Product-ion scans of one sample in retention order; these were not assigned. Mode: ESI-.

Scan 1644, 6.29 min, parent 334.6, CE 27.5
strong (>30%): 294.9
weak (<5%): 296.0

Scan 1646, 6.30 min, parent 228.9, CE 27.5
strong (>30%): 184.8 188.9
medium (5-30%): 184.2
weak (<5%): 140.9 167.1 190.0 206.6 210.2 211.0

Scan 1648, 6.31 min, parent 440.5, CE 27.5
strong (>30%): 400.9
medium (5-30%): 334.9 378.9 394.9 395.9 396.9 418.9 423.1 430.8
weak (<5%): 370.9 412.9 414.6 417.8 431.8

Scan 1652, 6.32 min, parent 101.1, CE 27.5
strong (>30%): 100.9
medium (5-30%): 56.9
weak (<5%): 73.0

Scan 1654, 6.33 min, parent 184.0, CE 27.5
strong (>30%): 89.0 138.9 165.1
medium (5-30%): 56.9 69.0 72.9 85.8 97.0 100.9 109.0 140.1 140.9 153.0 155.1

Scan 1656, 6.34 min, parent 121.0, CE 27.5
strong (>30%): 120.9
weak (<5%): 76.9

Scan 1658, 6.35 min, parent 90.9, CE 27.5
strong (>30%): 90.9
medium (5-30%): 71.0
weak (<5%): 59.1 88.9

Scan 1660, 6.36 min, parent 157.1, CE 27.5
strong (>30%): 157.1
medium (5-30%): 113.1 139.0
weak (<5%): 95.1 112.0 114.0 115.1 125.0 126.9

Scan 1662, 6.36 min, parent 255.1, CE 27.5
strong (>30%): 236.8
medium (5-30%): 236.0 245.8 254.7 255.4
weak (<5%): 113.1 210.4 211.2 223.2 233.0 237.9

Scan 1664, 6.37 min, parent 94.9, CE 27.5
strong (>30%): 94.9
medium (5-30%): 94.0

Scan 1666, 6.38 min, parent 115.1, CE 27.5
strong (>30%): 115.0
weak (<5%): 70.8 97.0

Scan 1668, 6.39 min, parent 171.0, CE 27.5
strong (>30%): 127.0 171.0
medium (5-30%): 125.1 126.1 153.1
weak (<5%): 83.1 98.4 109.1 113.0 124.0 139.0 141.2 142.9 154.2

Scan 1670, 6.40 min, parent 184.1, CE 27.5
strong (>30%): 89.0 139.1 165.0
medium (5-30%): 69.0 97.1 101.2 107.0 108.8 113.1 124.9 140.0 140.9 166.0 167.7

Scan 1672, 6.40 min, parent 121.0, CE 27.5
strong (>30%): 121.0
weak (<5%): 76.9 93.1

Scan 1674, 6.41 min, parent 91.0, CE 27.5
strong (>30%): 91.0
medium (5-30%): 71.0
weak (<5%): 59.0 89.0

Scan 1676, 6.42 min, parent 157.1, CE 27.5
strong (>30%): 157.0
medium (5-30%): 113.0 139.0
weak (<5%): 71.0 98.9 111.0 111.9 117.1 124.9 128.0 129.0 138.0

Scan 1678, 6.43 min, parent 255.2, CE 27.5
strong (>30%): 236.8
medium (5-30%): 237.8 255.0
weak (<5%): 133.9 246.9

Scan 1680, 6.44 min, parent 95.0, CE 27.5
strong (>30%): 94.8
weak (<5%): 77.0

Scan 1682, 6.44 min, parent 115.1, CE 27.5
strong (>30%): 114.9
weak (<5%): 71.0 96.9

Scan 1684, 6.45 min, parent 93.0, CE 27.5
strong (>30%): 92.9

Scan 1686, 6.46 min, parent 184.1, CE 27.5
strong (>30%): 89.0 139.1 141.0 164.9
medium (5-30%): 69.0 92.0 123.1 124.9 130.9 140.0 142.9 153.9 165.8 167.0

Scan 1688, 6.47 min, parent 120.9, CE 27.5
strong (>30%): 121.0
weak (<5%): 76.9

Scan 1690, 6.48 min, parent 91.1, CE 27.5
strong (>30%): 90.9
medium (5-30%): 70.9
weak (<5%): 59.1 88.9

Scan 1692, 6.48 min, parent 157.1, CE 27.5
strong (>30%): 157.0
weak (<5%): 97.1 101.1 110.9 111.7 112.9 114.1 139.0

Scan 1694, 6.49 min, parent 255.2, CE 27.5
strong (>30%): 237.0
medium (5-30%): 235.9 238.0 246.9 255.1
weak (<5%): 211.0

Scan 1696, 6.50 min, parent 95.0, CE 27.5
strong (>30%): 94.9
medium (5-30%): 94.0

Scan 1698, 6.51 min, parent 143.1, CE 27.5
strong (>30%): 143.1
medium (5-30%): 99.0 124.8
weak (<5%): 96.9 97.9 115.0

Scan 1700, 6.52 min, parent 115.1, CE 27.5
strong (>30%): 114.9
weak (<5%): 70.9 97.0

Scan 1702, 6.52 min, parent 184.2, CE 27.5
strong (>30%): 88.9 138.9 141.0 165.0
medium (5-30%): 97.1 101.1 123.2 125.1 140.1 147.0 155.1 157.1 166.0 167.1

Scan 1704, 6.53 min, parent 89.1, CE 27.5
strong (>30%): 88.9
medium (5-30%): 88.1

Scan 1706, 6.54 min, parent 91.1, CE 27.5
strong (>30%): 91.0
medium (5-30%): 58.9 71.0
weak (<5%): 88.9

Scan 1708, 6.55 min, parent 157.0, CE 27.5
strong (>30%): 157.0
medium (5-30%): 112.9 139.1
weak (<5%): 95.0 111.0 128.0 129.0 138.2

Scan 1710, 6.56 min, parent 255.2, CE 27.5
strong (>30%): 236.9
medium (5-30%): 236.0 238.0 246.2 255.1
weak (<5%): 211.3 241.2 241.9 245.0 247.1

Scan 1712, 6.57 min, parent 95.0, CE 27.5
strong (>30%): 94.8

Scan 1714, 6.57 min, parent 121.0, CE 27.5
strong (>30%): 120.9
weak (<5%): 76.8

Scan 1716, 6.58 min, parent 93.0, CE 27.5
strong (>30%): 92.9
weak (<5%): 91.9

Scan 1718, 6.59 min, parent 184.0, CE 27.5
strong (>30%): 139.0 141.1 164.9
medium (5-30%): 69.1 88.9 109.1 113.1 121.1 136.9 140.1 155.1 165.8 167.1
weak (<5%): 100.8

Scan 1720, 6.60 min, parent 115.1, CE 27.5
strong (>30%): 115.0
weak (<5%): 59.0 71.1 87.0 97.1

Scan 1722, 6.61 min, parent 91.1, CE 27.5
strong (>30%): 90.8
medium (5-30%): 70.9
weak (<5%): 59.0 73.0 88.9

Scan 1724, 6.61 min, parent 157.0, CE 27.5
strong (>30%): 157.1
medium (5-30%): 113.0 139.0
weak (<5%): 87.0 95.1 99.0 100.9 111.0 111.8 114.0 129.1 138.0

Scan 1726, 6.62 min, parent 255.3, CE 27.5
strong (>30%): 236.8
medium (5-30%): 237.7 238.9 246.1 255.1
weak (<5%): 141.3 183.2 184.1 192.1 196.8 211.0 229.0 232.9 241.9

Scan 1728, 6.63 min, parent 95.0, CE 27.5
strong (>30%): 95.0
medium (5-30%): 94.0

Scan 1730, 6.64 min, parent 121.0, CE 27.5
strong (>30%): 121.0
medium (5-30%): 76.9

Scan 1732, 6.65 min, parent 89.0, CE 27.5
strong (>30%): 88.9

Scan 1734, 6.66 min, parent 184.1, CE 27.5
strong (>30%): 89.0 138.9 164.9
medium (5-30%): 100.8 113.1 123.1 137.1 140.2 141.1 151.0 155.1 155.9 166.0 167.1

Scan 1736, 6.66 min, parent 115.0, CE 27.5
strong (>30%): 114.9
weak (<5%): 96.8

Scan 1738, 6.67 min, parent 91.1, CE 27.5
strong (>30%): 90.9
medium (5-30%): 59.0 70.9 89.0
weak (<5%): 60.9

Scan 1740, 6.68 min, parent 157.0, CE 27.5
strong (>30%): 157.0
medium (5-30%): 113.0 138.9
weak (<5%): 100.9 111.3 111.9 125.0 126.9 137.8

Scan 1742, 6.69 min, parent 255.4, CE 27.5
strong (>30%): 236.9
medium (5-30%): 210.9 237.9 245.7 247.0 255.1
weak (<5%): 112.9 188.1 212.1 223.3 226.1 228.1 233.0 239.1

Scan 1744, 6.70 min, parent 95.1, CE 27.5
strong (>30%): 94.9
medium (5-30%): 94.0

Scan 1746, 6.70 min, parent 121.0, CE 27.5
strong (>30%): 120.9
weak (<5%): 77.0

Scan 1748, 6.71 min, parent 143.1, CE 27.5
strong (>30%): 143.0
medium (5-30%): 99.0 125.1
weak (<5%): 84.9 97.1 99.9 111.9 114.9 123.1

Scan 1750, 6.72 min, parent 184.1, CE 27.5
strong (>30%): 88.9 139.0
medium (5-30%): 57.0 69.0 92.8 100.9 109.1 124.1 139.9 141.0 155.0 165.0 165.9
weak (<5%): 109.7

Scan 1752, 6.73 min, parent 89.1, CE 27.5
strong (>30%): 88.9
weak (<5%): 71.1

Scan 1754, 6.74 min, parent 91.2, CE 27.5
strong (>30%): 90.9
medium (5-30%): 71.0 89.0
weak (<5%): 58.8 61.0

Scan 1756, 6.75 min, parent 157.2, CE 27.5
strong (>30%): 157.1
medium (5-30%): 113.0
weak (<5%): 85.1 98.9 101.0 110.9 127.0 139.1 140.1

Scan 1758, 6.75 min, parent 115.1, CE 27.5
strong (>30%): 114.9
weak (<5%): 71.0 97.0

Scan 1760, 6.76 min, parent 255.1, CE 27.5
strong (>30%): 236.9
medium (5-30%): 211.1 219.0 236.0 237.9 246.1 255.3
weak (<5%): 145.0 185.3 194.1 195.2 196.9 232.0 245.1

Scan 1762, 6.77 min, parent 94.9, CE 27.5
strong (>30%): 94.9
medium (5-30%): 94.1

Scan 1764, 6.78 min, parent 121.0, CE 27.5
strong (>30%): 120.9
weak (<5%): 77.0

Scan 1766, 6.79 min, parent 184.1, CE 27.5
strong (>30%): 89.0 139.1 141.1 165.0 166.0
medium (5-30%): 57.0 68.8 101.1 108.9 125.0 140.0 154.2 168.0
weak (<5%): 184.0

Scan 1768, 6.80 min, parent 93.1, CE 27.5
strong (>30%): 93.0

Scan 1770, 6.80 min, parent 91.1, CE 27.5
strong (>30%): 90.9
medium (5-30%): 71.0
weak (<5%): 59.0 75.1 89.2

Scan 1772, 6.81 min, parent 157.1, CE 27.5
strong (>30%): 157.1
medium (5-30%): 113.0 139.0
weak (<5%): 99.0 100.9 101.9 112.0 129.1

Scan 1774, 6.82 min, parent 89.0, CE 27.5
strong (>30%): 89.0
weak (<5%): 88.0

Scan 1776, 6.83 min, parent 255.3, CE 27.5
strong (>30%): 236.9
medium (5-30%): 211.0 236.0 238.2 246.1 255.1
weak (<5%): 165.0 168.8 192.0 210.1 212.1 233.1 239.0 247.0

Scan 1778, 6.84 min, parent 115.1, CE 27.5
strong (>30%): 115.0
weak (<5%): 70.9 96.9

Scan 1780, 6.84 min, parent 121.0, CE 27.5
strong (>30%): 120.9
weak (<5%): 77.1 92.9

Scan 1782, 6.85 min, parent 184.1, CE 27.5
strong (>30%): 139.0 165.0
medium (5-30%): 57.9 89.0 92.1 101.0 123.2 140.0 141.1 152.9 155.2 163.0 166.0
weak (<5%): 68.9

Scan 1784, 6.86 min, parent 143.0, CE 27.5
strong (>30%): 143.0
medium (5-30%): 99.0
weak (<5%): 100.0 110.9 125.0

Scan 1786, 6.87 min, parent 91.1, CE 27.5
strong (>30%): 91.0
medium (5-30%): 59.0 71.0
weak (<5%): 89.2

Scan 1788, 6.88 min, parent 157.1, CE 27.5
strong (>30%): 157.0
medium (5-30%): 113.0
weak (<5%): 95.1 111.1 139.0

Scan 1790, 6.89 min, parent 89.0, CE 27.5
strong (>30%): 88.9

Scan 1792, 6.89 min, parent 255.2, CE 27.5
strong (>30%): 236.9
medium (5-30%): 239.1 246.9 255.3
weak (<5%): 94.8 193.1 205.0 210.8 212.3 232.9 233.6 235.4 237.8 245.6

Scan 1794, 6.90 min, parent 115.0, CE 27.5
strong (>30%): 115.0
weak (<5%): 71.0 97.0

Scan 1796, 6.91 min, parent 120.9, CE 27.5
strong (>30%): 120.9
weak (<5%): 76.9 92.7

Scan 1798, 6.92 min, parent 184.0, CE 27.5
strong (>30%): 89.0 139.1 164.9
medium (5-30%): 69.0 101.2 108.7 137.3 140.1 141.0 155.8 157.1 165.8 167.5 184.0

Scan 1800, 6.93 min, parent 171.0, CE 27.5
strong (>30%): 127.1 171.1
medium (5-30%): 125.0 126.1 153.0
weak (<5%): 97.0 101.0 109.0 112.5 124.1 129.4 142.1 151.8 154.0

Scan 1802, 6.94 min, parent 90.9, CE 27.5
strong (>30%): 91.0
medium (5-30%): 58.9 71.0
weak (<5%): 89.0

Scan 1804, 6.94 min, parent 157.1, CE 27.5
strong (>30%): 157.1
weak (<5%): 96.9 98.1 100.9 101.9 112.1 112.9 129.0 137.8 139.0

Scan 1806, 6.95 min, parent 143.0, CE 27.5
strong (>30%): 143.0
weak (<5%): 98.0 99.0 113.0 114.0 114.9 125.1

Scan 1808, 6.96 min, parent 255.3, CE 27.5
strong (>30%): 236.9 255.2
medium (5-30%): 172.8 193.2 211.1 227.2 233.0 236.0 237.5 246.0 247.0
weak (<5%): 170.8 198.2 233.8

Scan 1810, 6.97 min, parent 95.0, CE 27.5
strong (>30%): 94.9
medium (5-30%): 93.8

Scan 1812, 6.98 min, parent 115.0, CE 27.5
strong (>30%): 115.0
weak (<5%): 71.0 97.0

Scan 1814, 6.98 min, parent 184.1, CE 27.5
strong (>30%): 89.0 139.0 165.0
medium (5-30%): 57.1 69.0 92.0 93.2 100.7 107.9 109.0 124.9 140.1 141.0 155.0

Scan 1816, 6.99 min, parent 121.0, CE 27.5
strong (>30%): 120.8
weak (<5%): 77.0

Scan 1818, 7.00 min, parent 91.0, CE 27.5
strong (>30%): 90.9
medium (5-30%): 58.9 70.9
weak (<5%): 75.0 88.9

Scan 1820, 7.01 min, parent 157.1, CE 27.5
strong (>30%): 157.1
medium (5-30%): 139.0
weak (<5%): 100.8 110.9 112.0 113.1 128.1

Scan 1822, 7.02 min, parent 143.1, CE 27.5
strong (>30%): 143.1
weak (<5%): 99.0 100.0 113.0 125.1

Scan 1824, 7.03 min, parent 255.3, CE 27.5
strong (>30%): 236.8 255.0
medium (5-30%): 210.9 226.1 233.2 238.0 245.8 246.9
weak (<5%): 124.9 193.1 197.0 210.0 212.0 232.0

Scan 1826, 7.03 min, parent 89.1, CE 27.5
strong (>30%): 89.0
weak (<5%): 71.0

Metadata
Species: Rattus norvegicus
Mass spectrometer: Thermo Q Exactive Orbitrap
Sample: material: brain tissue; method: negative mode, reversed phase C18-PFP; chromatography: Reversed phase; ACE Excel 2 C18-PFP (100 x 2.1mm, 2um)
Data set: Cocaine administration and withdrawal
